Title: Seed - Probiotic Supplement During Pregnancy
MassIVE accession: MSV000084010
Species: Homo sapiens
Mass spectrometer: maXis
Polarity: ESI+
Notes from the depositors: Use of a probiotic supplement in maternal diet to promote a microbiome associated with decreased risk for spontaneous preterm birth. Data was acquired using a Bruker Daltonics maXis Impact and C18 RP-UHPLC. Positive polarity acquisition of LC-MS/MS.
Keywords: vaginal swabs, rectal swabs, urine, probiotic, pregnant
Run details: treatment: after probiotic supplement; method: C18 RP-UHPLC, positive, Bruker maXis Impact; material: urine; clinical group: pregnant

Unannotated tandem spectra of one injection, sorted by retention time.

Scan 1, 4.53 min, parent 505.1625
85.0292: 10
170.0619: 30
234.0721: 9
248.0875: 62
249.0929: 10
276.0852: 10
294.0930: 100
295.0975: 22
328.1895: 26
329.1793: 18

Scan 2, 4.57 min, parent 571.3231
141.0206: 8
197.0821: 100
198.0856: 11
255.2112: 8
257.2267: 11
281.2278: 34
283.2428: 6
299.2378: 52
300.2419: 13
317.2483: 20

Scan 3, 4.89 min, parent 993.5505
237.0710: 15
255.2117: 43
257.2266: 15
273.2235: 100
274.2263: 20
291.2316: 27
301.2549: 22
351.2646: 19
431.2405: 17
527.2969: 27

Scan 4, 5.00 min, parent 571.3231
141.0208: 7
163.1485: 8
255.2130: 6
257.2245: 11
271.2397: 8
281.2270: 32
299.2387: 100
300.2412: 21
317.2492: 33
318.2481: 8

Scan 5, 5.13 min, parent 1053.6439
142.9387: 8
159.0296: 8
177.0398: 15
237.0715: 8
285.2589: 100
286.2627: 24
303.2682: 16
438.3009: 7
557.3429: 10
558.2451: 16

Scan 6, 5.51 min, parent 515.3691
89.0605: 5
337.2158: 4
339.1902: 4
339.2511: 100
340.2547: 18
341.2558: 4

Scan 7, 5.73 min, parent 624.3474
255.2120: 15
256.2150: 3
273.2221: 4
449.2551: 2
455.9893: 2
475.9941: 2
477.9919: 4
540.0077: 11
558.0170: 3
622.0289: 100

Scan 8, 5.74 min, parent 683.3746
255.2112: 100
256.2171: 29
273.2234: 65
411.2854: 17
429.3008: 16
447.3133: 10
449.2576: 63
450.2581: 28
623.3464: 40
624.3378: 12

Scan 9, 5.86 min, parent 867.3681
453.1692: 100
454.1730: 28
455.1687: 13
456.1581: 3

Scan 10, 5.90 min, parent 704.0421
89.0604: 5
103.0770: 4
133.0888: 5
191.1261: 4
437.1939: 11
643.9222: 5
644.0090: 100
645.0092: 23

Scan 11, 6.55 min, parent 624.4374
393.9735: 2
413.9783: 2
415.9748: 1
455.9918: 2
475.9947: 2
477.9901: 5
540.0063: 12
541.0109: 2
558.0173: 3
622.0291: 100

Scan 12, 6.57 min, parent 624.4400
393.9732: 3
413.9761: 2
415.9745: 1
455.9899: 3
475.9949: 3
477.9903: 5
540.0079: 12
541.0101: 2
558.0164: 4
622.0290: 100
